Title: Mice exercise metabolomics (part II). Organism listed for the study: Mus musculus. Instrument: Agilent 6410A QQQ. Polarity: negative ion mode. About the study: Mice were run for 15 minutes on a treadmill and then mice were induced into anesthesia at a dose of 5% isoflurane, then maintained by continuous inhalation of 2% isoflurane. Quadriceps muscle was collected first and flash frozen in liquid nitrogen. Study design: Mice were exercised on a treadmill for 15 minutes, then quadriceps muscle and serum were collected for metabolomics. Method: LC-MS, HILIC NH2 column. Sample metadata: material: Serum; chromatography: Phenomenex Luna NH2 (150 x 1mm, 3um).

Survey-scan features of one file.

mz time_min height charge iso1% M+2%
193.055 12.20 1.3e3 - - -
208.074 12.20 7.8e2 - - -
705.993 12.20 6.6e2 - - -
331.107 12.22 1.5e3 - - -
285.104 12.22 1.2e3 - - -
330.923 12.22 1.1e3 - - -
256.240 12.22 9.6e2 - - -
333.110 12.24 7.1e2 - - -
312.908 12.25 1.5e3 - - -
212.929 12.25 8.2e2 - - -
196.903 12.25 7.6e2 - - -
275.052 12.25 6.6e2 - - -
174.956 12.27 1.2e3 - - -
472.247 12.29 7.0e2 - - -
252.979 12.29 6.8e2 - - -
347.095 12.30 8.6e2 - - -
470.257 12.32 1.4e3 - - -
316.064 12.32 1.1e3 - - -
417.074 12.32 7.2e2 - - -
211.932 12.34 7.2e2 - - -
258.921 12.35 1.9e3 - - -
285.101 12.35 1.5e3 - - -
288.069 12.35 1.1e3 - - -
173.958 12.37 9.2e2 - - -
326.025 12.37 8.1e2 - - -
211.935 12.37 7.8e2 - - -
256.238 12.39 1.1e3 - - -
164.837 12.39 9.5e2 - - -
388.130 12.40 8.7e2 - - -
489.273 12.40 7.5e2 - - -
287.912 12.42 1.4e3 - - -
168.837 12.42 9.6e2 - - -
250.043 12.44 1.1e3 - - -
195.036 12.44 9.5e2 - - -
317.091 12.44 8.1e2 - - -
176.047 12.45 1.4e3 - - -
997.006 12.45 1.1e3 - - -
347.092 12.45 9.2e2 - - -
134.866 12.45 8.4e2 - - -
130.993 12.45 8.4e2 - - -
128.034 12.47 7.1e2 - - -
196.902 12.49 6.7e2 - - -
389.122 12.49 6.7e2 - - -
332.088 12.49 6.6e2 - - -
212.932 12.50 7.3e2 - - -
194.908 12.52 1.5e3 - - -
336.901 12.52 9.6e2 - - -
529.284 12.52 6.6e2 - - -
174.957 12.54 1.1e3 - - -
276.055 12.59 8.6e2 - - -
489.279 12.59 7.7e2 - - -
233.926 12.60 1.9e3 - - -
132.869 12.60 9.4e2 - - -
390.133 12.60 6.7e2 - - -
159.847 12.62 1.3e3 - - -
388.136 12.62 8.7e2 - - -
214.915 12.64 1.0e3 - - -
513.296 12.64 6.5e2 - - -
250.981 12.65 1.6e3 - - -
195.033 12.65 9.1e2 - - -
208.071 12.65 8.4e2 - - -
136.892 12.67 1.3e3 - - -
94.926 12.69 7.5e2 - - -
212.934 12.69 7.4e2 - - -
329.092 12.70 8.9e2 - - -
174.834 12.70 7.9e2 - - -
235.183 12.70 7.3e2 - - -
290.911 12.70 6.8e2 - - -
170.836 12.72 9.7e2 - - -
193.059 12.72 9.5e2 - - -
271.159 12.72 8.3e2 - - -
339.035 12.74 1.9e3 1 33 -
230.984 12.74 7.6e2 - - -
214.919 12.74 7.4e2 - - -
252.979 12.74 7.3e2 - - -
327.017 12.77 1.5e3 - - -
164.837 12.77 9.7e2 - - -
276.053 12.77 9.4e2 - - -
248.043 12.79 1.7e3 - - -
470.255 12.80 1.2e3 - - -
193.056 12.80 9.3e2 - - -
255.825 12.80 8.6e2 - - -
417.069 12.80 7.2e2 - - -
312.910 12.82 1.8e3 1 20 43
161.843 12.82 1.3e3 - - -
172.833 12.82 1.3e3 - - -
329.096 12.82 8.6e2 - - -
257.820 12.82 7.4e2 - - -
280.990 12.82 6.7e2 - - -
330.083 12.84 1.1e3 - - -
316.068 12.84 8.0e2 - - -
121.031 12.84 7.4e2 - - -
230.989 12.85 6.8e2 - - -
287.913 12.87 1.6e3 - - -
256.236 12.89 1.2e3 - - -
388.133 12.89 8.0e2 - - -
433.294 12.89 6.8e2 - - -
326.028 12.90 9.5e2 - - -
329.093 12.90 7.7e2 - - -
806.996 12.90 7.0e2 - - -
263.055 12.92 1.3e3 - - -
195.034 12.92 1.2e3 - - -
211.932 12.92 8.6e2 - - -
233.928 12.94 1.8e3 - - -
310.904 12.95 1.1e3 - - -
276.050 12.95 9.7e2 - - -
129.093 13.00 8.5e2 - - -
227.201 13.00 8.0e2 - - -
270.939 13.00 7.2e2 - - -
180.988 13.02 8.0e2 - - -
174.832 13.02 7.4e2 - - -
199.170 13.02 7.0e2 - - -
211.933 13.04 9.5e2 - - -
250.043 13.04 8.0e2 - - -
248.044 13.05 1.4e3 - - -
172.835 13.05 1.0e3 - - -
235.179 13.05 7.4e2 - - -
332.918 13.05 6.6e2 - - -
489.280 13.07 1.2e3 - - -
212.931 13.09 1.2e3 - - -
314.907 13.09 8.5e2 - - -
208.075 13.12 7.2e2 - - -
136.892 13.14 1.4e3 - - -
276.052 13.14 1.1e3 - - -
132.870 13.14 9.9e2 - - -
334.147 13.14 7.0e2 - - -
513.293 13.15 7.4e2 - - -
304.063 13.15 7.0e2 - - -
334.151 13.15 7.0e2 - - -
284.270 13.15 6.5e2 - - -
470.257 13.17 1.1e3 - - -
196.904 13.17 1.0e3 - - -
235.182 13.17 8.1e2 - - -
209.067 13.17 7.7e2 - - -
290.908 13.17 7.4e2 - - -
170.834 13.19 1.4e3 - - -
316.065 13.19 1.0e3 - - -
230.987 13.19 6.8e2 - - -
272.885 13.20 6.9e2 - - -
289.911 13.22 1.0e3 - - -
501.265 13.22 8.7e2 - - -
270.939 13.22 6.7e2 - - -
196.907 13.24 8.7e2 - - -
288.068 13.24 8.1e2 - - -
330.080 13.25 8.7e2 - - -
209.935 13.27 1.9e3 - - -
331.104 13.27 8.8e2 - - -
336.899 13.32 1.3e3 - - -
143.110 13.34 1.4e3 - - -
136.937 13.34 1.4e3 - - -
515.282 13.34 7.2e2 - - -
855.974 13.34 7.2e2 - - -
277.058 13.34 6.6e2 - - -
164.841 13.35 8.9e2 - - -
287.913 13.37 1.7e3 - - -
256.242 13.37 8.9e2 - - -
208.073 13.37 8.4e2 - - -
176.048 13.39 1.1e3 - - -
331.108 13.39 9.1e2 - - -
121.031 13.39 6.6e2 - - -
135.896 13.39 6.5e2 - - -
250.986 13.40 1.4e3 - - -
176.051 13.40 1.3e3 - - -
196.906 13.40 8.9e2 - - -
115.081 13.40 8.1e2 - - -
209.062 13.42 7.2e2 - - -
214.916 13.44 1.2e3 - - -
327.021 13.45 1.3e3 - - -
174.956 13.47 1.9e3 - - -
170.839 13.47 9.3e2 - - -
177.039 13.47 8.7e2 - - -
461.275 13.47 6.8e2 - - -
389.122 13.47 6.6e2 - - -
330.922 13.49 1.3e3 - - -
310.903 13.49 1.2e3 - - -
487.284 13.50 1.9e3 - - -
312.908 13.52 2.1e3 - - -
326.024 13.52 8.2e2 - - -
201.804 13.52 8.0e2 - - -
270.937 13.52 7.4e2 - - -
388.134 13.52 7.0e2 - - -
503.275 13.54 1.0e3 - - -
172.834 13.54 9.8e2 - - -
256.238 13.55 1.3e3 - - -
250.981 13.55 1.1e3 - - -
297.823 13.55 7.5e2 - - -
176.048 13.57 1.2e3 - - -
501.266 13.57 8.2e2 - - -
212.929 13.59 1.1e3 - - -
331.102 13.59 1.1e3 - - -
276.049 13.59 7.8e2 - - -
806.984 13.59 7.2e2 - - -
196.904 13.60 1.4e3 - - -
270.901 13.60 9.2e2 - - -
168.836 13.60 8.8e2 - - -
341.034 13.60 7.6e2 - - -
330.974 13.60 6.8e2 - - -
209.939 13.62 2.0e3 - - -
285.104 13.62 1.1e3 - - -
159.849 13.62 1.0e3 - - -
248.044 13.64 1.2e3 - - -
199.173 13.64 7.3e2 - - -
255.824 13.65 9.5e2 - - -
174.836 13.65 8.6e2 - - -
336.901 13.67 1.5e3 - - -
248.049 13.67 1.3e3 - - -
635.357 13.67 9.8e2 - - -
212.931 13.69 1.2e3 - - -
366.887 13.70 1.2e3 - - -
141.022 13.70 8.8e2 - - -
161.847 13.72 1.3e3 - - -
316.064 13.72 7.1e2 - - -
121.036 13.74 8.6e2 - - -
417.074 13.74 7.9e2 - - -
433.296 13.75 8.8e2 - - -
201.804 13.75 7.4e2 - - -
214.923 13.79 1.1e3 - - -
314.913 13.79 9.1e2 - - -
132.874 13.79 7.0e2 - - -
271.163 13.79 6.5e2 - - -
199.812 13.80 2.0e3 - - -
157.130 13.80 1.6e3 - - -
136.943 13.80 1.3e3 - - -
143.116 13.80 1.2e3 - - -
212.937 13.80 1.1e3 - - -
257.827 13.80 9.3e2 - - -
635.367 13.80 8.4e2 1 52 -
501.274 13.80 8.1e2 - - -
433.305 13.82 8.8e2 - - -
283.274 13.84 2.0e3 - - -
292.900 13.84 2.0e3 - - -
366.895 13.84 1.2e3 - - -
268.908 13.84 1.1e3 - - -
195.041 13.84 9.7e2 - - -
255.831 13.84 8.9e2 - - -
168.845 13.84 8.8e2 - - -
364.897 13.85 2.0e3 - - -
136.898 13.85 1.1e3 - - -
119.031 13.85 1.1e3 - - -
211.939 13.85 1.0e3 - - -
461.280 13.85 6.9e2 - - -
143.108 13.90 1.3e3 - - -
159.846 13.90 1.1e3 - - -
331.104 13.90 7.7e2 - - -
705.993 13.90 7.4e2 - - -
261.058 13.92 1.5e3 - - -
274.053 13.92 1.4e3 - - -
248.045 13.92 1.2e3 - - -
176.047 13.92 9.5e2 - - -
314.906 13.92 7.5e2 - - -
219.848 13.94 9.2e2 - - -
174.958 13.95 1.5e3 - - -
212.934 13.97 1.0e3 - - -
347.092 13.97 6.7e2 - - -
339.036 13.99 1.4e3 1 25 -
250.983 13.99 1.1e3 - - -
59.016 13.99 9.1e2 - - -
209.070 13.99 6.7e2 - - -
259.926 14.00 7.0e2 - - -
403.000 14.00 6.6e2 - - -
327.021 14.02 1.2e3 - - -
132.870 14.04 9.0e2 - - -
470.258 14.04 8.7e2 - - -
461.272 14.04 7.2e2 - - -
292.895 14.07 2.0e3 - - -
159.849 14.07 1.3e3 - - -
263.056 14.07 6.8e2 - - -
287.917 14.09 1.9e3 - - -
157.126 14.09 1.9e3 - - -
274.054 14.09 1.5e3 - - -
211.934 14.09 9.7e2 - - -
417.073 14.09 7.2e2 - - -
316.065 14.09 7.1e2 - - -
488.283 14.10 7.6e2 - - -
288.072 14.10 6.8e2 - - -
136.893 14.12 1.5e3 - - -
170.839 14.12 9.7e2 - - -
174.833 14.12 6.7e2 - - -
339.040 14.14 1.3e3 - - -
212.931 14.15 1.0e3 - - -
433.296 14.19 1.0e3 - - -
168.836 14.19 7.3e2 - - -
256.237 14.20 1.0e3 - - -
173.959 14.20 9.5e2 - - -
311.911 14.20 7.1e2 - - -
331.104 14.20 6.7e2 - - -
268.903 14.22 1.7e3 - - -
171.142 14.22 1.4e3 - - -
290.909 14.22 1.1e3 - - -
141.020 14.22 9.1e2 - - -
193.057 14.22 8.5e2 - - -
257.931 14.22 7.4e2 - - -
201.803 14.22 7.3e2 - - -
503.276 14.24 1.2e3 - - -
161.847 14.25 1.1e3 - - -
997.014 14.25 1.0e3 - - -
212.936 14.25 8.3e2 - - -
293.896 14.25 6.6e2 - - -
214.916 14.27 1.6e3 - - -
170.836 14.27 1.2e3 - - -
263.058 14.27 7.7e2 - - -
198.957 14.29 7.1e2 - - -
115.079 14.30 1.0e3 - - -
284.269 14.30 7.0e2 - - -
250.982 14.32 1.4e3 - - -
433.294 14.32 1.1e3 - - -
341.037 14.32 7.7e2 - - -
121.033 14.32 6.7e2 - - -
489.284 14.34 1.1e3 - - -
193.055 14.34 8.1e2 - - -
212.931 14.35 1.0e3 - - -
164.838 14.35 1.0e3 - - -
444.240 14.35 6.7e2 - - -
256.238 14.37 9.5e2 - - -
276.053 14.37 6.8e2 - - -
255.823 14.39 1.1e3 - - -
488.278 14.39 7.2e2 - - -
248.047 14.40 1.1e3 - - -
285.102 14.42 1.0e3 - - -
334.154 14.42 6.9e2 - - -
306.075 14.44 9.8e2 - - -
208.073 14.44 9.1e2 - - -
880.022 14.45 8.6e2 - - -
173.960 14.47 1.0e3 - - -
143.110 14.49 1.2e3 - - -
196.903 14.49 1.1e3 - - -
327.018 14.49 1.1e3 - - -
209.066 14.49 7.5e2 - - -
227.203 14.49 6.5e2 - - -
501.265 14.50 9.0e2 - - -
257.926 14.50 8.1e2 - - -
159.848 14.52 1.3e3 - - -
433.297 14.52 1.2e3 - - -
171.141 14.52 1.1e3 - - -
299.819 14.52 6.7e2 - - -
487.285 14.54 2.0e3 - - -
195.035 14.54 9.9e2 - - -
290.907 14.54 8.7e2 - - -
161.844 14.57 1.4e3 - - -
365.890 14.57 6.9e2 - - -
261.061 14.59 1.3e3 - - -
327.022 14.59 1.0e3 - - -
345.093 14.59 8.8e2 - - -
396.867 14.59 7.3e2 - - -
235.184 14.60 8.2e2 - - -
489.275 14.62 1.0e3 - - -
285.104 14.64 1.3e3 - - -
257.821 14.64 1.0e3 - - -
198.962 14.64 6.9e2 - - -
581.365 14.64 6.6e2 - - -
635.357 14.69 1.1e3 - - -
285.098 14.70 8.4e2 - - -
253.021 14.70 6.9e2 - - -
196.907 14.74 1.4e3 - - -
501.270 14.74 8.0e2 - - -
311.908 14.74 7.6e2 - - -
314.907 14.75 9.2e2 - - -
256.237 14.75 8.8e2 - - -
444.246 14.75 7.1e2 - - -
338.897 14.75 6.8e2 - - -
176.047 14.77 1.2e3 - - -
637.347 14.77 7.0e2 - - -
212.934 14.79 9.4e2 - - -
268.908 14.82 1.6e3 - - -
339.038 14.84 1.3e3 - - -
257.824 14.84 1.0e3 - - -
270.903 14.84 9.2e2 - - -
195.908 14.84 7.7e2 - - -
121.032 14.84 7.5e2 - - -
487.285 14.85 2.1e3 - - -
198.958 14.87 6.7e2 - - -
176.051 14.89 1.1e3 - - -
274.059 14.89 1.0e3 - - -
168.839 14.89 8.1e2 - - -
211.938 14.90 1.2e3 - - -
248.045 14.92 9.6e2 - - -
501.263 14.92 7.9e2 - - -
253.022 14.92 6.8e2 - - -
289.912 14.94 1.2e3 - - -
172.838 14.94 1.1e3 - - -
417.073 14.94 6.7e2 - - -
290.909 14.95 1.3e3 - - -
219.847 14.95 9.3e2 - - -
193.054 14.95 7.8e2 - - -
366.889 14.97 1.6e3 - - -
261.060 14.99 1.4e3 - - -
274.054 14.99 1.0e3 - - -
170.835 14.99 9.1e2 - - -
297.828 14.99 8.8e2 - - -
705.987 14.99 7.1e2 - - -
285.097 15.00 7.4e2 - - -
256.236 15.02 9.1e2 - - -
284.270 15.02 6.8e2 - - -
268.904 15.05 1.6e3 - - -
289.909 15.05 1.3e3 - - -
332.918 15.05 6.6e2 - - -
310.905 15.07 2.0e3 - - -
365.891 15.07 6.8e2 - - -
433.297 15.09 1.1e3 - - -
488.283 15.09 8.1e2 - - -
